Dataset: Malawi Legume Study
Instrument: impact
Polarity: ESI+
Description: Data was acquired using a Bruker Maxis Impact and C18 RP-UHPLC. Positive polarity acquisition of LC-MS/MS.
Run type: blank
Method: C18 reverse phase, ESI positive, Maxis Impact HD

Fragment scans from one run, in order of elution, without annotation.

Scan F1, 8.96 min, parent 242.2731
[86.0966,100]
[90.9804,54]
[115.9704,93]
[151.9894,90]
[174.0228,54]
[187.0620,49]
[190.1129,66]
[195.9719,63]
[197.0856,56]
[198.1313,63]

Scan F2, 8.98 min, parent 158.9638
[90.9553,11]
[90.9773,100]
[121.0621,7]

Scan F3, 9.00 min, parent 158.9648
[90.9526,8]
[90.9767,100]
[91.1096,6]
[99.0917,10]
[114.9827,6]

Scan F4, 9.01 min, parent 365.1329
[90.9762,100]
[123.0821,24]
[155.0362,17]
[158.9627,52]
[172.0825,20]
[184.8896,46]
[213.9233,17]
[226.9531,85]
[339.9638,17]
[363.1448,24]

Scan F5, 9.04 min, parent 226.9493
[80.9462,7]
[90.9766,100]
[97.0733,6]
[147.0946,5]
[158.9649,46]
[161.0226,5]
[182.8936,8]
[199.0849,7]
[211.0943,7]
[226.9455,6]

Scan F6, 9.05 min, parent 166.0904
[84.0458,15]
[107.0614,3]
[123.0914,5]
[124.0875,100]
[124.1196,3]
[125.0473,4]
[125.0809,15]
[137.1009,3]
[149.0670,3]
[149.0876,4]

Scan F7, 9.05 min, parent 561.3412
[158.9632,16]
[184.8891,18]
[226.9487,11]
[282.2773,46]
[299.3067,12]
[310.3104,72]
[392.0587,9]
[559.3884,100]
[559.5152,50]
[559.5709,9]

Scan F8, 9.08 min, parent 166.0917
[83.0575,4]
[107.0611,4]
[122.0721,3]
[123.0690,2]
[123.0896,4]
[124.0875,100]
[125.0702,8]
[137.1049,3]
[148.0861,13]
[149.0814,9]

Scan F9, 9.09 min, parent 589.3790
[87.0444,6]
[175.1342,5]
[216.9218,4]
[218.9177,5]
[253.9243,3]
[352.9061,4]
[494.9009,5]
[587.3054,4]
[587.5522,100]
[589.3787,14]

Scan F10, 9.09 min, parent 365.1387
[90.9761,14]
[133.0239,5]
[158.9644,18]
[177.1000,7]
[184.8872,10]
[213.9835,7]
[223.1507,6]
[226.9506,14]
[243.1102,6]
[365.1369,100]

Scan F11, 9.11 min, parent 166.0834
[81.0433,4]
[84.0448,4]
[124.0871,100]
[125.0709,3]
[125.0893,9]
[148.0877,8]
[149.0808,2]
[151.0094,3]

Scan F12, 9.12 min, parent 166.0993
[81.0422,2]
[97.0752,1]
[108.9991,2]
[124.0531,1]
[124.0869,52]
[125.0754,6]
[126.9573,1]
[148.0851,5]
[149.0900,1]
[166.0979,100]

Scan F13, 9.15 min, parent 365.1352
[90.9781,15]
[158.9690,31]
[184.8901,14]
[226.9506,15]
[230.9845,12]
[252.8776,13]
[253.9429,10]
[271.0696,10]
[303.2005,10]
[365.1357,100]

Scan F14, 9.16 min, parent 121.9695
[94.0541,92]
[106.0651,100]

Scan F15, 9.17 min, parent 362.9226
[90.9776,100]
[104.9980,27]
[122.1127,24]
[148.0137,22]
[151.0156,25]
[153.0246,23]
[158.9635,67]
[226.9513,86]
[361.1483,52]
[361.1997,24]

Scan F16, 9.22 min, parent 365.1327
[90.9764,18]
[157.1197,7]
[158.9641,22]
[159.9679,7]
[184.8909,7]
[226.9481,17]
[252.8752,13]
[305.1328,6]
[363.1615,7]
[365.1366,100]

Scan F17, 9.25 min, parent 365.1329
[90.9758,32]
[158.9657,23]
[184.8848,14]
[207.0739,9]
[226.9494,48]
[252.8727,13]
[265.1319,7]
[348.0861,9]
[363.2220,10]
[365.1367,100]

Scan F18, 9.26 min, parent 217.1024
[80.9506,16]
[90.9764,9]
[124.0708,4]
[135.0669,3]
[158.9629,4]
[176.1235,6]
[177.1207,4]
[188.0081,4]
[215.1307,5]
[217.1040,100]

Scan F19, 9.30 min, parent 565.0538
[90.9785,75]
[158.9626,75]
[184.8910,38]
[226.9524,47]
[282.2780,89]
[310.3045,61]
[548.5638,43]
[562.3291,86]
[563.3618,37]
[565.0540,100]

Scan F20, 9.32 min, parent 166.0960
[83.0582,4]
[84.0442,9]
[107.0588,3]
[123.0809,2]
[124.0868,94]
[125.0773,12]
[148.0876,6]
[149.0817,3]
[150.1021,2]
[166.0987,100]

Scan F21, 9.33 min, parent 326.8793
[87.9780,21]
[90.9763,100]
[158.9648,61]
[190.0182,9]
[197.0833,7]
[247.0775,6]
[263.1982,5]
[283.1501,10]
[311.1834,6]
[325.1982,6]

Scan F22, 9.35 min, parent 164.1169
[81.0434,4]
[105.0310,6]
[105.0442,8]
[122.0710,6]
[124.0865,100]
[125.0750,5]
[147.0855,9]
[148.0873,9]
[164.1183,23]

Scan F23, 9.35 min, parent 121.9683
[79.0522,19]
[82.0632,15]
[95.0562,18]
[121.9677,100]

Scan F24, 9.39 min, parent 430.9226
[90.9766,26]
[158.9642,6]
[216.9203,7]
[226.9516,100]
[252.8768,8]
[365.1254,7]
[428.3034,20]
[429.2071,6]
[429.2803,51]
[429.3631,6]

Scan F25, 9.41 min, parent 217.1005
[80.9465,27]
[82.9470,7]
[90.9756,9]
[91.9813,8]
[136.0941,4]
[150.1028,4]
[176.0809,5]
[176.1179,4]
[188.0934,6]
[217.1043,100]

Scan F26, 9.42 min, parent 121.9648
[81.0487,9]
[94.0625,10]
[121.9663,100]

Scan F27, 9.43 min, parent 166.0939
[83.0606,8]
[84.0467,5]
[107.0645,3]
[124.0542,4]
[124.0871,100]
[125.0833,10]
[126.0840,4]
[147.0901,3]
[148.0694,3]
[149.0694,3]

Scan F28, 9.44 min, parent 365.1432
[90.9771,18]
[158.9653,24]
[184.8595,4]
[184.8925,14]
[226.9509,19]
[233.9487,6]
[252.8802,7]
[363.1832,5]
[363.2570,6]
[365.1392,100]

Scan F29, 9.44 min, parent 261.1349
[90.9782,14]
[126.0272,12]
[148.0032,8]
[148.0645,8]
[158.9582,6]
[176.1082,9]
[184.8916,7]
[191.1291,6]
[234.8356,6]
[261.1311,100]

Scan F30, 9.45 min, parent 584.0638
[81.0321,40]
[157.1246,42]
[158.9656,39]
[195.9683,32]
[263.9563,57]
[317.8787,30]
[337.1016,27]
[581.3600,26]
[582.3834,100]
[584.0609,68]

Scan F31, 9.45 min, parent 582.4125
[157.1275,64]
[195.9649,76]
[235.9636,59]
[241.0473,59]
[243.9435,59]
[263.9625,100]
[331.9405,60]
[399.9289,84]
[579.3533,74]
[580.3911,77]

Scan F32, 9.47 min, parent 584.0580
[157.1250,40]
[195.9705,33]
[280.9795,34]
[331.9569,49]
[399.9332,39]
[421.3303,24]
[489.9510,25]
[494.9026,29]
[582.3631,100]
[584.0625,49]

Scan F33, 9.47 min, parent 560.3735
[195.1087,49]
[226.9497,100]
[235.9606,43]
[296.8693,38]
[326.8940,39]
[480.9989,40]
[515.3030,48]
[515.3364,66]
[558.5529,37]
[560.3816,79]

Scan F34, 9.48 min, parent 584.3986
[191.0170,22]
[195.9702,31]
[235.9647,19]
[263.9553,41]
[317.8777,16]
[337.1058,18]
[582.2083,18]
[582.3696,100]
[582.8802,55]
[584.3983,95]

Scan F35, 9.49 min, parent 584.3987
[99.0806,20]
[195.9724,22]
[263.9557,17]
[295.8984,10]
[337.1060,11]
[434.9543,12]
[494.8968,11]
[582.3695,100]
[582.8785,28]
[584.3978,66]

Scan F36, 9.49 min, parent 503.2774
[115.0803,8]
[184.8870,18]
[252.8723,11]
[255.0530,9]
[365.1408,9]
[399.2403,11]
[501.2630,9]
[501.3285,12]
[501.3741,10]
[503.2796,100]

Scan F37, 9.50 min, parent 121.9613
[95.0576,100]

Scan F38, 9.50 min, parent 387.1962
[80.9476,6]
[82.9432,6]
[126.0481,6]
[175.0170,7]
[317.9948,6]
[341.1949,13]
[385.1789,8]
[385.2546,33]
[385.2962,18]
[387.2003,100]

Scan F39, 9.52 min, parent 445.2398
[216.9255,10]
[226.9514,10]
[297.1358,7]
[331.9517,11]
[399.2311,6]
[411.0897,5]
[442.9637,7]
[443.2819,6]
[443.3305,70]
[445.2387,100]

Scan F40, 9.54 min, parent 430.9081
[90.9770,46]
[107.9697,12]
[158.9633,46]
[222.9799,13]
[226.9524,100]
[252.8773,14]
[428.2166,12]
[428.3063,18]
[429.2829,89]
[429.3168,35]

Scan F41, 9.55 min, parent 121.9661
[103.9550,4]
[121.9653,100]

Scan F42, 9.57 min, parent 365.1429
[90.9777,46]
[139.0488,7]
[158.9653,65]
[162.9153,7]
[162.9995,12]
[197.9919,7]
[213.9211,6]
[226.9533,100]
[252.8738,10]
[307.1846,9]

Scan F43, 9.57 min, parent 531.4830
[80.9479,11]
[90.9772,27]
[158.9603,27]
[184.8886,11]
[226.9510,82]
[362.9209,11]
[368.9525,9]
[436.9315,11]
[529.3673,24]
[531.4852,100]

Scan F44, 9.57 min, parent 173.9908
[90.9755,49]
[134.0927,32]
[171.0996,47]
[172.0910,49]
[173.9899,100]

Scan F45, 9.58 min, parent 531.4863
[90.9765,6]
[107.9682,4]
[158.9651,10]
[213.9836,2]
[216.9238,3]
[226.9537,31]
[259.0015,3]
[341.1515,3]
[436.9363,6]
[531.4883,100]

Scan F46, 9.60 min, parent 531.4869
[90.9760,4]
[147.0013,2]
[158.9637,2]
[226.9513,15]
[235.9582,2]
[263.9623,2]
[436.9368,2]
[437.9510,2]
[529.2616,2]
[531.4881,100]

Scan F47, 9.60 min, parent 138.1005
[120.0561,5]
[138.1042,100]

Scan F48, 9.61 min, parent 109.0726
[108.0792,13]
[109.0759,100]
[109.2022,4]

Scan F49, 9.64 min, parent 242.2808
[80.9488,44]
[85.0965,39]
[87.9774,68]
[90.9745,100]
[152.9650,39]
[174.0119,54]
[177.1144,39]
[184.8737,39]
[184.9862,41]
[202.1421,36]

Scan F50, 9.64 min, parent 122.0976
[98.9535,8]
[120.0819,12]
[122.0962,100]

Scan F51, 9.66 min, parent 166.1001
[83.0611,2]
[84.0465,3]
[107.0664,2]
[109.0766,2]
[109.1013,2]
[124.0869,76]
[125.0788,4]
[148.0888,7]
[149.0908,2]
[166.0980,100]

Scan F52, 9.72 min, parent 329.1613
[83.0126,9]
[90.9755,49]
[123.0456,10]
[158.9640,17]
[166.1091,13]
[184.0699,9]
[207.1251,13]
[259.0542,10]
[303.0068,10]
[329.1575,100]

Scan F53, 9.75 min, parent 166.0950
[79.0512,2]
[81.0470,3]
[82.0092,2]
[82.0308,3]
[84.0483,3]
[124.0869,94]
[125.0836,13]
[148.0904,8]
[149.0671,2]
[166.0981,100]

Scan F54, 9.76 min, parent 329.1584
[90.9766,45]
[158.9649,14]
[165.1120,13]
[183.0691,9]
[195.9699,9]
[207.1252,12]
[246.1280,8]
[263.9564,8]
[283.1525,11]
[329.1583,100]

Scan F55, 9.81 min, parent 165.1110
[83.0586,4]
[96.0787,5]
[107.0549,9]
[124.0882,100]
[125.0721,21]
[125.0879,20]
[136.0832,4]
[147.0877,7]
[148.0860,8]
[165.1137,56]

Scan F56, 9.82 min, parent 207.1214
[90.9755,11]
[107.0643,12]
[139.0740,11]
[148.0884,41]
[149.0706,14]
[149.0958,12]
[150.0663,35]
[164.0971,12]
[165.0681,17]
[165.1122,100]

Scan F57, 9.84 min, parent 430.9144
[90.9760,34]
[147.0135,12]
[158.9641,32]
[170.0330,16]
[226.9528,100]
[227.9721,6]
[362.9314,14]
[428.3064,18]
[429.2861,51]
[429.3288,16]

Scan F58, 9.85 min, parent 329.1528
[90.9755,54]
[122.9883,11]
[124.0884,9]
[158.9620,10]
[159.9704,8]
[207.1239,15]
[259.1183,12]
[299.1062,8]
[327.1795,10]
[329.1570,100]

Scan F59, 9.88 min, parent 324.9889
[83.0874,13]
[90.9772,100]
[104.0072,11]
[105.0038,18]
[158.9640,77]
[186.9687,12]
[190.0231,28]
[255.0555,18]
[261.9002,12]
[323.1496,13]

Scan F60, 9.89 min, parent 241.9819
[90.9789,86]
[169.0220,52]
[172.9820,56]
[173.9851,100]
[186.0692,43]
[188.9025,70]
[195.9684,62]
[203.1460,43]
[215.0698,41]
[215.1290,62]
